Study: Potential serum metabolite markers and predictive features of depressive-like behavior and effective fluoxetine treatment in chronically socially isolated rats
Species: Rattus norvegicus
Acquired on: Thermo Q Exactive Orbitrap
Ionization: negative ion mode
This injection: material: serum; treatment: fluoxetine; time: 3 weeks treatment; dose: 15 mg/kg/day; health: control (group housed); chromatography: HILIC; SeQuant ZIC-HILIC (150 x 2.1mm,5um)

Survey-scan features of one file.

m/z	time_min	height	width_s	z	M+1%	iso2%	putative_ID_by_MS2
89.0250	13.86	3.0e7	37	1	3	-
92.0351	13.91	6.5e5	47	-	-	-
302.1010	13.97	6.7e6	13	1	9	2
242.0802	13.97	2.5e6	13	1	7	1	C7H17NO6P-
89.0250	14.03	3.0e7	40	1	3	-
92.0351	14.53	6.1e5	20	-	-	-
89.0250	14.58	3.0e7	30	1	3	1
89.0250	14.97	2.9e7	17	-	-	-
87.0094	15.35	1.1e6	16	-	-	-
186.1256	15.35	8.2e5	13	1	7	-
158.9796	15.41	5.7e5	59	1	12	-
87.0094	15.46	1.1e6	36	-	-	-
61.9882	15.79	7.3e5	46	-	-	-
96.9610	15.85	3.1e6	13	-	-	-
160.8431	15.85	1.6e6	13	1	2	92
87.0094	15.85	1.2e6	33	-	-	-
187.8618	15.85	6.0e5	13	-	-	-
92.0351	15.90	6.5e5	23	-	-	-
91.0043	15.96	2.1e6	20	-	-	-
154.0634	16.17	4.8e7	16	1	7	-
163.0745	16.17	9.2e6	13	-	-	-
87.0094	16.17	1.2e6	40	-	-	-
309.1316	16.17	1.1e6	13	1	10	-
110.0737	16.17	6.9e5	13	1	4	-
173.1052	16.50	5.2e7	13	1	7	-
89.0250	16.50	3.3e7	20	1	3	-
131.0838	16.50	1.7e7	13	1	5	-
183.1134	16.50	3.7e6	13	-	-	-
91.0043	16.50	2.5e6	20	-	-	-
347.2160	16.50	1.5e6	13	-	-	-
219.1103	16.50	1.2e6	13	1	6	-
156.0790	16.50	1.1e6	13	1	6	-
393.2217	16.50	9.0e5	13	-	-	-
174.1026	16.50	7.6e5	13	1	6	-
138.0946	16.50	7.5e5	13	-	-	-
241.0922	16.50	7.5e5	13	1	7	-
567.3332	16.50	6.7e5	13	1	27	-
92.0351	16.56	7.6e5	36	-	-	-
168.0788	16.61	4.7e6	13	1	7	-	C7H10N3O2-
89.0250	16.89	3.1e7	13	1	3	-
145.0994	16.89	6.3e6	13	1	6	-
91.0043	16.94	2.0e6	20	-	-	-
112.9870	16.94	2.0e6	23	-	-	-
87.0094	16.94	1.1e6	26	-	-	-
92.0352	16.94	6.8e5	20	-	-	-
92.0351	17.11	7.3e5	46	-	-	-
89.0250	17.17	3.0e7	26	-	-	-
131.0838	17.28	1.2e6	13	1	5	-
112.9870	17.39	1.9e6	53	-	-	-
91.0043	17.44	2.2e6	33	-	-	-
89.0251	17.50	2.6e7	13	-	-	-
89.0251	17.61	3.0e7	47	-	-	-
87.0094	18.05	1.1e6	30	-	-	-
307.1512	18.11	1.6e6	13	1	13	1	C12H23N2O7-
87.0094	18.44	1.1e6	23	-	-	-
89.0250	18.55	2.9e7	13	1	3	-
91.0043	18.66	2.5e6	53	-	-	-
112.9870	18.83	2.0e6	188	-	-	-
92.0351	18.83	7.3e5	66	-	-	-
89.0251	18.94	2.6e7	17	-	-	-
89.0250	19.16	2.9e7	30	-	-	-
91.0042	19.16	2.0e6	30	-	-	-
92.0351	19.21	7.7e5	60	-	-	-
87.0094	19.54	1.0e6	33	-	-	-
89.0250	19.60	2.9e7	13	1	3	1
174.9569	19.93	3.5e6	13	-	-	-
87.0094	20.04	9.8e5	13	-	-	-
174.9569	20.15	4.7e6	23	1	3	1
91.0043	20.15	2.6e6	33	-	-	-
89.0250	20.59	2.8e7	20	1	3	-
92.0351	20.59	7.4e5	46	-	-	-
87.0094	20.64	1.0e6	23	-	-	-
91.0043	20.97	2.5e6	26	-	-	-
87.0094	20.97	1.0e6	17	-	-	-
89.0250	21.08	2.8e7	33	1	3	-
87.0094	21.08	1.0e6	17	-	-	-
89.0251	21.20	2.6e7	13	1	4	-
92.0350	21.20	7.0e5	17	-	-	-
89.0250	21.69	2.8e7	20	1	3	-
91.0043	21.69	2.4e6	40	-	-	-
87.0094	21.69	1.0e6	13	-	-	-
92.0351	21.69	7.8e5	73	-	-	-
112.9870	21.75	1.8e6	193	-	-	-
89.0251	21.91	2.8e7	23	-	-	-
87.0094	21.97	1.0e6	20	-	-	-
89.0250	22.14	2.9e7	13	1	3	1
92.0352	22.47	7.7e5	17	-	-	-
190.9293	22.97	2.7e6	33	1	2	1
91.0043	22.97	2.1e6	27	-	-	-
146.9398	22.97	1.1e6	33	1	2	1
90.0283	22.97	9.1e5	13	-	-	-
89.0250	23.14	2.7e7	43	1	3	-
91.0043	23.19	2.3e6	20	-	-	-
87.0094	23.24	1.0e6	57	-	-	-
160.8430	23.30	6.7e5	63	-	-	-
89.0250	23.36	2.8e7	47	-	-	-
92.0351	23.63	7.7e5	23	-	-	-
91.0043	23.91	2.2e6	43	-	-	-
87.0094	23.91	9.9e5	36	-	-	-
92.0351	23.91	7.6e5	20	-	-	-
89.0251	24.13	2.8e7	26	-	-	-
90.0284	24.30	9.2e5	17	-	-	-
170.8342	24.35	8.0e5	40	1	6	47
91.0043	24.63	2.4e6	53	-	-	-
112.9870	24.63	1.6e6	161	-	-	-
87.0094	24.63	1.0e6	17	-	-	-
89.0252	24.74	2.4e7	20	-	-	-
162.8402	24.80	6.9e5	33	-	-	-
89.0250	24.91	2.7e7	23	-	-	-
87.0094	24.91	9.8e5	13	-	-	-
92.0351	24.91	7.5e5	40	-	-	-
160.8431	24.96	8.9e5	40	-	-	-
160.8431	25.24	1.0e6	23	-	-	-
162.8402	25.24	9.3e5	37	-	-	-
91.0043	25.52	2.1e6	57	-	-	-
92.0352	25.57	6.5e5	34	-	-	-
91.0043	25.63	1.9e6	20	-	-	-
89.0251	25.91	2.2e7	44	1	3	1
160.8431	26.36	1.2e6	34	-	-	-
90.0283	26.36	7.1e5	27	-	-	-
91.0043	26.58	1.6e6	60	-	-	-
89.0251	26.64	2.1e7	13	1	3	-
160.8431	26.69	1.4e6	30	-	-	-
162.8402	26.69	1.3e6	81	-	-	-
61.9883	26.75	5.8e5	60	-	-	-
87.0094	26.86	7.3e5	23	-	-	-
162.8402	27.03	1.4e6	17	-	-	-
160.8431	27.19	1.8e6	50	1	3	94
89.0251	27.42	2.0e7	54	1	3	1
87.0094	27.42	7.1e5	20	-	-	-
187.8618	27.70	1.2e6	138	-	-	-
189.8589	27.70	7.4e5	124	-	-	-
87.0094	27.70	6.7e5	17	-	-	-
90.0284	27.81	5.7e5	91	-	-	-
160.8431	27.87	1.4e6	37	-	-	-
89.0250	27.98	1.7e7	37	-	-	-
87.0094	28.03	6.4e5	34	-	-	-
89.0250	28.09	1.7e7	17	-	-	-
160.8431	28.54	1.1e6	38	-	-	-
197.8087	28.54	8.7e5	82	1	2	47
91.0044	28.54	7.5e5	58	-	-	-
195.8116	28.54	6.7e5	82	1	2	1
149.9956	28.54	6.6e5	471	-	-	-
87.0094	28.54	5.7e5	20	-	-	-
89.0251	29.22	1.1e7	24	-	-	-
61.9883	29.22	6.3e5	14	-	-	-
89.0250	29.80	9.6e6	28	-	-	-
61.9883	30.04	7.0e5	28	-	-	-
89.0251	30.69	7.8e6	28	-	-	-
89.0251	30.92	7.3e6	43	-	-	-
61.9883	31.52	9.3e5	18	-	-	-
89.0251	31.64	7.1e6	11	-	-	-
89.0251	31.76	7.5e6	28	-	-	-
146.9672	32.05	7.1e5	229	-	-	-
61.9883	32.11	1.1e6	50	-	-	-
61.9883	32.35	1.2e6	14	-	-	-
